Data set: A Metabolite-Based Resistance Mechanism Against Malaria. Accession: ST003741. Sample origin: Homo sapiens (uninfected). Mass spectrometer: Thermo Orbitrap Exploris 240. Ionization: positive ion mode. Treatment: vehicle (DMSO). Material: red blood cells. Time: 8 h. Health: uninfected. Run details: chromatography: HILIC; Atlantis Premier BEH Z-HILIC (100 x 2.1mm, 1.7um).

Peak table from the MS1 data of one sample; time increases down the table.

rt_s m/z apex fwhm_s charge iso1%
710 132.0765 7.8e4 10 - -
710 349.0427 6.4e4 6 - -
710 287.1538 4.8e4 23 - -
711 482.0910 4.4e5 8 1 16
711 139.1227 2.1e5 226 - -
711 138.0579 1.3e5 8 - -
711 432.0558 6.9e4 6 - -
711 137.0430 6.7e4 15 - -
711 357.2677 6.6e4 6 - -
711 486.1046 5.9e4 7 - -
711 735.0484 5.5e4 12 1 39
711 337.1428 4.8e4 7 - -
711 252.1438 4.7e4 8 - -
711 272.2328 4.4e4 21 - -
712 115.1227 3.1e5 82 - -
712 335.0634 1.4e5 35 1 13
712 88.0391 9.8e4 6 - -
712 520.0377 7.6e4 7 - -
712 273.1382 7.1e4 18 - -
712 539.0081 6.9e4 8 - -
712 538.0105 6.8e4 7 - -
712 233.0665 5.7e4 14 - -
712 754.0175 5.2e4 10 - -
712 122.0809 4.7e4 13 - -
712 526.4305 4.6e4 151 - -
712 116.0340 4.6e4 6 - -
713 130.1588 3.8e5 15 - -
713 113.1071 3.7e5 14 - -
713 180.1316 8.3e4 5 - -
713 232.9613 8.0e4 9 - -
713 273.9878 6.7e4 11 - -
713 343.2332 5.4e4 17 - -
713 179.1221 4.3e4 15 - -
714 205.0815 8.8e4 6 - -
714 178.0084 5.2e4 12 - -
714 203.1387 4.3e4 6 - -
715 358.1216 4.3e4 7 - -
716 194.1171 3.9e5 5 - -
716 336.1396 1.9e5 7 - -
716 349.0072 1.6e5 7 - -
717 249.1077 1.6e5 8 1 11
720 184.9852 3.7e5 12 - -
722 425.1959 1.5e5 29 1 20
723 441.1907 8.0e4 11 1 20
723 510.1430 4.3e4 9 - -
724 504.1230 1.5e5 9 1 16
724 254.9934 1.4e5 9 - -
724 258.0015 1.3e5 10 - -
724 274.1030 1.0e5 7 - -
724 526.1048 7.2e4 7 - -
724 157.0736 6.8e4 7 - -
724 240.0288 5.0e4 10 - -
725 115.0878 2.3e5 7 - -
725 110.0710 2.2e5 8 - -
725 178.0584 2.1e5 7 - -
725 161.0933 9.8e4 9 - -
725 184.0785 9.2e4 8 - -
725 258.9993 7.5e4 10 - -
725 203.2227 4.8e4 19 - -
725 259.9970 4.7e4 9 - -
726 200.0403 7.7e4 9 - -
726 261.0134 5.6e4 8 - -
726 111.0551 5.6e4 14 - -
726 264.0216 4.6e4 9 - -
727 260.1965 9.8e4 7 - -
727 84.0805 5.8e4 10 - -
728 132.1017 2.5e5 5 - -
729 243.1432 3.2e5 4 - -
729 179.1282 1.8e5 8 - -
729 189.1523 7.3e4 11 - -
730 130.0860 2.5e5 10 1 8
730 72.0806 2.3e5 80 - -
730 482.1973 5.7e4 6 - -
731 194.1171 3.9e5 11 - -
732 84.0806 6.2e4 6 - -
732 606.0835 4.8e4 24 - -
733 73.7909 9.2e4 4 - -
734 75.0996 4.1e5 9 - -
734 87.0915 4.8e4 28 - -
735 656.8816 1.0e5 19 - -
735 657.8739 8.1e4 15 2 47
735 708.0791 7.1e4 10 1 29
735 182.9848 4.6e4 67 - -
736 686.0972 4.0e5 9 1 22
736 73.7910 2.2e5 6 - -
736 721.0329 6.9e4 6 1 47
736 263.0822 5.0e4 6 - -
737 702.0721 8.3e4 7 - -
738 263.0523 1.2e5 14 - -
738 657.3722 9.9e4 15 1 39
739 129.1384 4.6e4 55 - -
740 90.0547 2.0e5 13 - -
743 194.1172 3.6e5 5 - -
743 452.1329 4.4e4 7 - -
744 300.0620 1.0e5 8 - -
744 74.0949 8.1e4 6 - -
745 205.1544 1.3e5 11 1 13
745 247.1783 5.6e4 7 - -
745 586.3362 5.5e4 13 2 74
745 852.4726 4.4e4 18 - -
